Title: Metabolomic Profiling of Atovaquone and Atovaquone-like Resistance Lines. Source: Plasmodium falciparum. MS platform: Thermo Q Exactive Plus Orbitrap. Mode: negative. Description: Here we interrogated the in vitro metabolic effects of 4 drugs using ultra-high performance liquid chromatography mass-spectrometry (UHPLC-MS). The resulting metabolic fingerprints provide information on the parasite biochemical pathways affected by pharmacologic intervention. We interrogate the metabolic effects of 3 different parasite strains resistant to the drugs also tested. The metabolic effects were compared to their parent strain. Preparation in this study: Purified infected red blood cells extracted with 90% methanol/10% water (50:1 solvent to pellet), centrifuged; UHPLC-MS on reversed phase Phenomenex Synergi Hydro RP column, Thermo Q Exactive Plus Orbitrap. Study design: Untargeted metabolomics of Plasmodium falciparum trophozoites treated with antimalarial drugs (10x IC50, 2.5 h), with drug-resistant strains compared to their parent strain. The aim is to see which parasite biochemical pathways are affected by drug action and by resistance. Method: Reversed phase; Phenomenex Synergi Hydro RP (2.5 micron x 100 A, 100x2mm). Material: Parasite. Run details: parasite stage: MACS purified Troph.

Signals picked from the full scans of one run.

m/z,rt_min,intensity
601.528,19.69,1.6e5
512.407,19.69,1.5e5
511.375,19.69,1.4e5
424.307,19.69,1.0e5
596.465,19.69,1.0e5
480.417,19.69,1.0e5
459.345,19.70,2.1e5
350.217,19.70,1.9e5
565.470,19.70,1.8e5
529.422,19.70,1.8e5
612.331,19.70,1.5e5
514.423,19.70,1.2e5
568.433,19.70,1.1e5
421.156,19.71,5.9e5
513.391,19.71,4.6e5
360.240,19.71,4.2e5
308.200,19.71,4.2e5
291.198,19.71,4.1e5
389.303,19.71,3.2e5
415.355,19.71,2.6e5
396.276,19.71,2.3e5
586.481,19.71,2.3e5
326.164,19.71,2.2e5
584.465,19.71,2.1e5
499.376,19.71,1.9e5
334.208,19.71,1.8e5
531.402,19.71,1.8e5
583.434,19.71,1.6e5
567.439,19.71,1.6e5
497.396,19.71,1.3e5
257.166,19.71,1.2e5
529.386,19.71,1.2e5
501.391,19.71,1.1e5
526.423,19.71,1.1e5
598.481,19.71,1.0e5
349.220,19.71,1.0e5
431.184,19.71,9.9e4
572.465,19.71,9.3e4
479.312,19.71,9.1e4
586.517,19.71,9.1e4
515.407,19.72,3.8e5
582.449,19.72,2.9e5
530.418,19.72,1.9e5
321.219,19.72,1.7e5
320.223,19.72,1.5e5
387.287,19.72,1.1e5
453.370,19.72,1.1e5
600.460,19.72,9.8e4
668.394,19.74,4.5e5
594.964,19.74,3.7e5
359.256,19.75,4.3e5
555.438,19.75,2.6e5
352.250,19.75,2.6e5
535.373,19.75,2.2e5
652.492,19.75,1.1e5
634.481,19.75,1.0e5
387.236,19.76,3.2e5
355.261,19.76,2.5e5
391.274,19.76,1.8e5
636.497,19.76,1.2e5
509.360,19.76,1.2e5
638.512,19.76,1.1e5
650.512,19.76,9.5e4
405.253,19.76,9.5e4
388.233,19.77,7.0e5
443.965,19.77,3.9e5
308.223,19.77,2.8e5
364.211,19.77,2.3e5
427.318,19.77,2.3e5
279.208,19.77,2.0e5
606.449,19.77,1.4e5
554.418,19.77,1.2e5
403.274,19.77,1.2e5
888.938,19.77,1.1e5
696.413,19.78,2.4e5
437.303,19.78,1.5e5
283.239,19.79,1.5e5
359.185,19.79,9.1e4
546.428,19.80,6.1e5
383.256,19.80,3.6e5
359.211,19.80,9.7e4
323.234,19.81,3.9e5
494.397,19.81,2.8e5
332.245,19.81,2.0e5
291.160,19.81,1.3e5
484.376,19.82,2.8e5
527.433,19.83,3.7e5
490.365,19.83,2.6e5
441.297,19.83,1.8e5
460.332,19.83,1.2e5
556.306,19.83,1.0e5
299.190,19.84,3.9e5
439.318,19.84,1.5e5
356.281,19.84,1.2e5
264.164,19.86,4.0e5
635.549,19.86,3.9e5
286.203,19.86,1.2e5
660.058,19.86,1.1e5
334.180,19.87,1.1e5
662.055,19.87,9.2e4
464.851,19.88,7.1e5
477.353,19.88,5.7e5
318.905,19.88,4.7e5
265.229,19.88,4.1e5
560.826,19.88,3.8e5
316.908,19.88,3.7e5
468.845,19.88,3.5e5
504.890,19.88,2.9e5
476.356,19.88,2.9e5
491.870,19.88,2.8e5
288.218,19.88,2.4e5
441.370,19.88,2.3e5
320.902,19.88,2.3e5
558.829,19.88,2.2e5
427.282,19.88,2.0e5
474.880,19.88,2.0e5
453.332,19.88,1.7e5
502.893,19.88,1.6e5
489.873,19.88,1.5e5
476.877,19.88,1.4e5
801.210,19.88,1.4e5
564.820,19.88,1.3e5
656.027,19.88,1.2e5
489.213,19.88,1.2e5
495.864,19.88,1.2e5
658.024,19.88,1.0e5
508.884,19.88,9.8e4
472.883,19.88,9.1e4
297.219,19.89,3.1e5
462.854,19.89,3.0e5
383.292,19.89,1.1e5
516.926,19.89,1.1e5
322.203,19.89,9.1e4
337.286,19.90,4.4e5
373.263,19.90,1.5e5
498.290,19.90,1.4e5
271.192,19.90,1.1e5
330.229,19.91,4.1e5
335.211,19.91,3.9e5
328.213,19.91,3.3e5
318.184,19.91,2.3e5
328.250,19.91,1.7e5
395.256,19.91,1.6e5
654.543,19.91,1.3e5
351.302,19.91,9.8e4
335.271,19.92,2.0e5
250.145,19.92,1.4e5
337.208,19.92,1.2e5
324.218,19.93,6.3e5
302.234,19.93,4.2e5
358.260,19.95,6.0e5
438.359,19.95,5.0e5
340.250,19.95,2.1e5
919.231,19.95,1.6e5
313.079,19.95,3.4e5
463.319,19.95,2.0e5
457.365,19.95,1.5e5
361.271,19.96,4.3e5
468.964,19.97,2.9e5
644.961,19.98,5.1e5
264.197,19.98,2.9e5
479.386,19.98,2.3e5
401.258,19.98,1.8e5
347.234,19.99,4.3e5
411.287,19.99,3.6e5
292.192,19.99,3.0e5
320.200,19.99,2.6e5
277.145,19.99,2.5e5
365.281,19.99,2.1e5
413.198,19.99,1.8e5
332.224,19.99,1.5e5
263.165,19.99,1.5e5
511.375,19.99,1.3e5
656.560,19.99,1.0e5
296.223,20.00,2.7e5
433.346,20.00,2.6e5
451.318,20.00,1.5e5
338.271,20.00,1.3e5
329.281,20.01,1.5e5
465.298,20.01,9.1e4
393.277,20.02,5.8e5
453.298,20.02,2.0e5
484.376,20.03,1.6e5
387.243,20.03,1.3e5
460.332,20.03,1.1e5
448.307,20.04,4.5e5
288.218,20.04,2.6e5
314.234,20.04,1.4e5
429.370,20.04,1.3e5
554.527,20.05,6.9e5
471.381,20.05,2.3e5
405.276,20.05,9.5e4
447.336,20.05,9.5e4
405.253,20.06,1.3e5
310.239,20.07,3.1e5
302.190,20.07,2.8e5
344.264,20.07,1.1e5
269.212,20.07,9.2e4
369.276,20.08,6.9e5
354.266,20.08,3.9e5
399.323,20.08,2.8e5
533.433,20.08,2.1e5
429.297,20.08,2.0e5
459.203,20.08,1.3e5
493.365,20.08,1.3e5
309.255,20.08,1.1e5
345.232,20.08,9.1e4
449.174,20.09,1.3e5
449.303,20.10,1.4e5
413.104,20.11,6.0e5
441.298,20.11,1.6e5
377.258,20.11,1.6e5
501.250,20.11,1.2e5
561.447,20.11,1.1e5
281.224,20.11,1.1e5
389.258,20.12,6.3e5
401.303,20.12,6.2e5
353.281,20.12,4.4e5
371.292,20.12,3.7e5
272.223,20.12,3.3e5
485.233,20.12,2.6e5
381.276,20.12,2.1e5
416.277,20.12,1.6e5
441.334,20.12,1.3e5
580.434,20.12,1.3e5
517.439,20.12,9.3e4
334.239,20.14,1.2e5
391.274,20.15,6.8e5
487.249,20.15,2.7e5
418.293,20.15,2.2e5
493.962,20.15,2.0e5
355.297,20.15,1.6e5
444.309,20.15,1.3e5
371.256,20.17,1.7e5
443.386,20.17,1.5e5
361.250,20.17,1.5e5
408.276,20.17,9.6e4
420.264,20.17,9.1e4
465.334,20.18,1.2e5
466.366,20.19,1.2e5
262.182,20.19,9.3e4
457.402,20.19,9.2e4
399.287,20.20,4.0e5
407.281,20.21,3.5e5
467.302,20.21,1.4e5
339.266,20.21,1.3e5
441.370,20.21,9.6e4
694.958,20.22,4.6e5
437.339,20.22,2.7e5
297.153,20.22,1.6e5
376.233,20.22,1.6e5
482.405,20.25,9.8e4
285.207,20.25,9.2e4
375.266,20.29,3.2e5
481.402,20.29,3.1e5
417.323,20.29,1.9e5
405.314,20.29,1.5e5
411.323,20.29,1.2e5
568.543,20.30,6.1e5
397.308,20.30,1.7e5
365.247,20.30,9.9e4
393.349,20.31,4.7e5
340.214,20.31,2.8e5
280.192,20.31,1.9e5
425.339,20.32,6.7e5
302.234,20.34,6.1e5
283.239,20.34,5.7e5
359.256,20.34,2.9e5
408.259,20.34,1.1e5
518.961,20.35,1.0e5
337.287,20.38,3.7e5
298.239,20.38,1.1e5
357.277,20.39,6.8e5
269.213,20.39,3.9e5
346.260,20.39,3.5e5
254.249,20.39,1.9e5
419.293,20.39,1.5e5
477.334,20.39,1.1e5
463.301,20.40,1.5e5
425.303,20.41,6.9e5
455.386,20.42,6.3e5
309.175,20.42,5.9e5
415.355,20.42,3.8e5
298.203,20.42,2.0e5
401.258,20.42,2.0e5
473.396,20.42,9.8e4
427.282,20.45,1.8e5
676.164,20.45,1.5e5
433.357,20.45,9.8e4
355.297,20.47,4.7e5
457.402,20.47,3.9e5
328.250,20.47,2.6e5
397.380,20.47,9.2e4
391.274,20.48,5.4e5
744.955,20.48,3.1e5
325.287,20.48,2.9e5
361.263,20.48,2.8e5
279.164,20.48,9.6e4
526.459,20.48,9.3e4
401.303,20.49,1.5e5
418.293,20.49,1.1e5
487.249,20.49,1.1e5
386.292,20.50,3.5e5
421.308,20.50,2.2e5
412.271,20.50,1.1e5
471.381,20.51,1.5e5
311.169,20.52,3.9e5
467.350,20.52,1.2e5
389.282,20.53,9.1e4
271.228,20.56,3.6e5
365.282,20.56,2.0e5
353.201,20.57,3.1e5
481.402,20.58,2.4e5
441.334,20.58,2.0e5
421.381,20.58,1.5e5
451.355,20.58,1.3e5
281.224,20.60,1.0e5
345.276,20.61,3.1e5
449.303,20.61,2.5e5
293.188,20.61,1.7e5
296.223,20.62,2.0e5
269.224,20.63,6.8e5
399.360,20.63,2.3e5
413.376,20.64,3.0e5
475.263,20.65,1.8e5
359.256,20.65,1.8e5
397.227,20.65,1.7e5
428.350,20.70,3.2e5
428.314,20.70,2.8e5
367.261,20.71,2.4e5
258.208,20.72,2.1e5
433.310,20.74,3.9e5
794.952,20.74,1.2e5
453.296,20.74,1.1e5
429.334,20.75,6.3e5
415.355,20.75,3.0e5
476.320,20.76,4.2e5
334.239,20.76,1.8e5
407.269,20.76,1.1e5
342.266,20.76,9.4e4
443.386,20.77,6.1e5
413.303,20.77,2.0e5
357.277,20.77,1.6e5
339.302,20.77,1.1e5
405.290,20.77,1.0e5
250.145,20.78,5.5e5
390.249,20.78,3.5e5
389.252,20.78,1.7e5
483.381,20.78,1.0e5
596.574,20.79,5.2e5
702.599,20.79,1.4e5
400.308,20.80,2.6e5
265.181,20.80,1.1e5
293.180,20.81,5.6e5
429.370,20.83,2.0e5
354.266,20.83,1.3e5
512.444,20.84,2.3e5
324.255,20.84,1.1e5
325.185,20.85,4.9e5
320.200,20.86,1.3e5
432.385,20.87,1.3e5
568.470,20.91,1.4e5
389.265,20.92,4.8e5
653.302,20.92,3.6e5
397.308,20.92,2.5e5
388.268,20.92,2.5e5
365.243,20.92,2.1e5
355.297,20.92,1.7e5
344.260,20.92,1.3e5
567.486,20.92,1.2e5
345.257,20.93,5.3e5
568.507,20.93,1.0e5
519.400,20.96,3.0e5
518.403,20.96,1.4e5
269.213,20.96,1.1e5
475.393,20.97,2.7e5
469.366,20.97,1.3e5
270.208,20.98,1.5e5
469.402,21.00,9.7e4
493.329,21.03,1.2e5
443.386,21.04,3.9e5
299.234,21.04,3.3e5
528.475,21.04,1.3e5
376.263,21.04,1.2e5
271.228,21.07,1.1e5
672.189,21.09,1.3e5
575.462,21.09,1.0e5
632.174,21.10,4.4e5
531.455,21.10,1.4e5
317.251,21.11,3.7e5
433.309,21.11,1.2e5
870.404,21.11,9.4e4
371.292,21.13,5.9e5
337.206,21.13,2.7e5
378.248,21.14,2.3e5
334.241,21.14,2.0e5
290.176,21.14,1.3e5
337.237,21.14,1.3e5
377.252,21.14,1.2e5
475.393,21.15,4.6e5
